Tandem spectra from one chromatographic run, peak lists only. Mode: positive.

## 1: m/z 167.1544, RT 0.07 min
70.0655|1,81.0701|2,84.9598|100,85.9631|2,89.0598|3,102.9703|15,109.0650|3,116.9663|2,120.0810|2,120.9810|4,123.0806|2,124.1124|1,125.9865|4,126.0553|2,128.0196|2,143.9971|5,146.0301|2,167.1544|39

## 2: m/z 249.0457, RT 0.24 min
101.0085|10,129.0036|100,130.0041|13,131.0012|9,143.0193|62,147.0141|70,148.0146|9,155.0191|40,159.0140|30,161.0296|18,171.0141|11,173.0298|22,177.0247|11,186.1129|9,189.0248|75,190.0259|12,232.1181|18,249.0457|57

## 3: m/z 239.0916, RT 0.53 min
55.0547|55,89.0598|57,95.0492|92,101.0598|71,105.0700|72,107.0493|100,117.0700|63,121.0651|68,133.0652|83,145.0651|72,149.0599|75,161.0599|55,173.0600|93,175.0757|77,191.0706|97,194.1180|49,195.1229|80,222.1127|75

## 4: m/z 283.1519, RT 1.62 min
50.8988|4,70.0655|7,99.0442|7,153.0663|10,164.9205|11,164.9300|6,166.1791|5,208.9941|5,238.1065|6,261.7559|5,265.1409|10,266.1014|6,277.7133|6,283.1517|100

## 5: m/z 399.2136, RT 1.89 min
59.0496|2,70.0654|2,71.0858|2,91.8882|2,101.0597|5,111.0443|2,113.0599|2,129.0547|2,143.0705|7,152.0565|8,164.0567|5,167.0704|6,185.0809|2,220.1199|3,238.1299|100,239.1335|9,299.1601|3,399.2125|37

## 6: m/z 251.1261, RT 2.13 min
55.0547|12,70.0654|11,93.0699|16,101.0599|23,107.0857|12,123.0806|15,135.0805|12,151.1231|20,152.1073|11,171.1018|11,189.0916|12,191.0341|17,205.0862|14,217.0861|14,234.0761|16,234.1127|12,235.0962|22,251.1256|100

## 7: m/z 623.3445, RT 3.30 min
83.0857|5,89.0598|4,91.8883|5,126.0916|5,166.0863|5,168.1021|6,180.1021|100,299.1390|8,301.1544|9,303.1338|5,303.1709|12,343.1653|16,344.1716|12,394.2127|5,466.2335|41,467.2391|19,468.2459|6,591.3174|6

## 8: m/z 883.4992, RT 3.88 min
109.1245|4,126.0920|4,180.1022|71,289.1555|7,301.1549|55,303.1716|12,331.1657|8,343.1653|100,344.1724|19,351.9735|5,415.3874|4,455.0046|4,466.2361|6,468.2497|5,517.4064|4,568.2054|5,775.5221|5,787.3803|5

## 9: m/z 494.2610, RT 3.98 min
71.0494|3,83.0856|4,95.0856|4,105.0702|4,125.0962|4,145.1022|4,147.1171|5,148.0736|26,151.1118|4,166.0863|7,168.1022|11,180.1022|22,202.0844|100,203.0881|12,315.1677|17,327.1679|52,328.1719|8,433.8971|4

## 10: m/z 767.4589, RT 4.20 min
55.0547|3,83.0856|4,91.8874|2,126.0917|7,180.1022|9,262.1806|2,286.1806|3,290.1754|5,301.1545|3,303.1705|100,304.1740|21,314.1750|3,322.2013|5,332.1858|75,333.1891|15,350.1964|20,351.1995|4,457.2700|4

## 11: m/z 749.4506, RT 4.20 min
83.0856|5,91.8892|3,126.0916|6,154.0866|4,166.0864|15,168.1023|6,180.1022|62,181.1058|7,272.2884|3,286.1795|5,296.1648|4,302.1578|3,303.1704|100,304.1741|16,305.1876|3,314.1754|6,332.1857|77,333.1888|17

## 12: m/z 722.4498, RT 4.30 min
83.0857|2,108.0808|2,126.0916|4,138.0919|4,162.0916|3,166.0865|5,168.1023|13,180.1022|100,181.1057|11,245.1655|3,287.1751|6,288.1598|5,293.1864|5,303.1710|2,305.1861|23,306.1898|3,430.2701|32,431.2729|8

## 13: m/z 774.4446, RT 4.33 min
124.0760|4,148.0765|2,150.0916|2,180.1022|100,181.1055|9,224.9946|2,229.0482|2,303.1703|18,304.1740|4,305.1865|2,333.1812|2,345.1806|2,357.1813|23,358.1864|10,359.1960|8,440.2643|2,482.2649|7,484.2791|6

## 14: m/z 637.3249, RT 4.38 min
64.9337|1,98.0959|2,125.0964|2,148.0735|4,180.1021|41,181.1057|4,202.0846|4,220.0404|5,315.1678|18,316.1711|4,336.8895|2,345.1447|100,346.1278|3,346.1479|22,372.8795|2,386.0743|2,412.3176|2,421.7897|2

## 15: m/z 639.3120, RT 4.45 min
91.8877|4,180.1021|20,202.0847|3,212.0664|25,222.1490|8,224.0659|100,225.0697|4,313.1527|5,315.1683|11,335.1345|40,336.1373|8,337.1502|32,345.1448|7,346.1476|5,347.1344|8,349.1491|4,511.0993|3,538.0898|3

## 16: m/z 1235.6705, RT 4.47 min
148.0737|14,202.0844|97,203.0881|11,212.0662|24,224.0660|100,225.0691|4,313.1523|49,314.1562|10,315.1680|87,316.1713|9,325.1529|13,327.1683|14,335.1344|26,336.1364|6,337.1502|46,338.1545|6,347.1332|4,1208.9535|4

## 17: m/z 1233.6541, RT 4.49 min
148.0739|11,180.1023|7,202.0844|88,203.0874|7,212.0663|16,224.0661|100,313.1524|63,314.1561|8,315.1683|47,325.1525|19,327.1678|6,335.1347|50,336.1384|9,337.1501|20,347.1349|11,349.1455|8,520.3325|6,1064.9078|6

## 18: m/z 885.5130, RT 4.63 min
124.0762|2,126.0919|3,166.0865|13,180.1023|100,181.1056|10,273.1606|3,289.1549|14,291.1708|3,301.1550|9,303.1706|60,304.1740|11,305.1865|7,343.1660|3,344.1736|7,345.1800|3,428.2550|3,430.2711|2,468.2494|2

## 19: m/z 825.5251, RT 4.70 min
91.8879|12,102.9165|6,174.9009|6,180.1022|16,240.9756|7,332.8958|9,394.9167|8,413.8056|8,435.2488|100,436.2513|33,470.7228|7,674.4023|8

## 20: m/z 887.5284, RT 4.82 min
126.0918|1,166.0865|10,168.1023|2,178.0866|2,180.1022|100,181.1055|9,231.1494|3,273.1598|5,289.1550|1,291.1705|6,293.1862|1,303.1704|23,304.1732|4,305.1863|16,306.1897|3,345.1813|2,470.2645|1,583.3509|1

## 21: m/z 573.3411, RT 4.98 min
53.9064|2,136.1123|2,146.0580|18,148.0737|22,184.0732|2,202.0844|100,203.0876|9,224.9064|2,281.1625|5,287.0566|2,315.1680|52,316.1714|7,327.1682|21,328.1711|6,384.4713|2,437.2641|9,438.2677|4,573.3395|3

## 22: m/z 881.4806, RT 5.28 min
166.0869|7,178.9505|7,180.1022|90,181.1053|10,208.1231|7,287.1389|10,299.1391|100,300.1425|17,301.1551|23,325.3976|8,399.9240|7,448.6945|6,464.2180|22,469.9180|7,496.1009|8,633.2604|6,836.4689|9,872.5850|7

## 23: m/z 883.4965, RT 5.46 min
139.1328|4,176.8955|3,180.1022|53,181.1054|5,181.1221|4,273.1233|4,287.1398|4,299.1393|100,300.1432|20,305.1862|4,340.1322|3,366.7465|4,520.2696|4,540.7057|4,554.0622|4,561.1548|4,696.2255|5,775.4430|5

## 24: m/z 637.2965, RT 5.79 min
89.0599|4,90.9765|2,91.0165|2,91.8883|2,133.0861|2,212.0660|46,213.0697|4,224.0658|100,225.0692|9,244.1292|2,333.1189|3,335.1352|2,336.1376|5,337.1500|54,338.1531|7,341.2067|4,349.1502|8,501.2021|2

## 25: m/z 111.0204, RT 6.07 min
69.0451|2,69.0702|2,70.0656|4,72.9374|4,77.9990|15,78.9989|2,83.0604|1,87.0041|93,88.0043|100,89.0020|40,90.0008|1,90.9477|4,96.0094|10,97.0096|41,98.0073|21,98.9613|2,106.0152|2,108.9583|1

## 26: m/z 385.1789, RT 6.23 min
70.0834|6,71.0227|6,86.1087|7,90.9768|16,99.0444|7,116.9150|7,117.1327|6,123.0426|7,141.1414|7,181.0834|7,182.8951|8,347.8074|8,385.1786|100

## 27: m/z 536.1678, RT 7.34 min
73.0471|9,91.0574|12,149.0451|26,157.8876|6,158.9645|6,167.0557|44,225.0431|7,239.0948|7,281.0516|17,299.0619|100,300.0613|12,301.0587|7,344.9772|11,359.0282|10,377.4671|6,447.9791|6,500.8771|6,502.8925|7

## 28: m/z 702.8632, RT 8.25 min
90.9767|81,91.9801|1,158.9642|84,159.9678|2,226.9516|100,227.9551|3,294.9389|4,362.9265|12,430.9150|2

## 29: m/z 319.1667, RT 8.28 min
52.9440|2,64.9778|3,66.9265|2,90.9768|9,97.0653|3,101.0600|2,106.9537|2,116.9233|2,140.0247|2,141.9799|2,151.9925|2,182.8950|6,184.8893|100,252.8761|13,319.1666|62

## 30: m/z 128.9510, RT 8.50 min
72.9373|1,77.0013|1,77.9990|17,84.0445|3,84.0809|2,86.0065|6,87.0041|100,88.9526|2,96.0094|7,111.9685|5,112.9669|2,113.9639|63
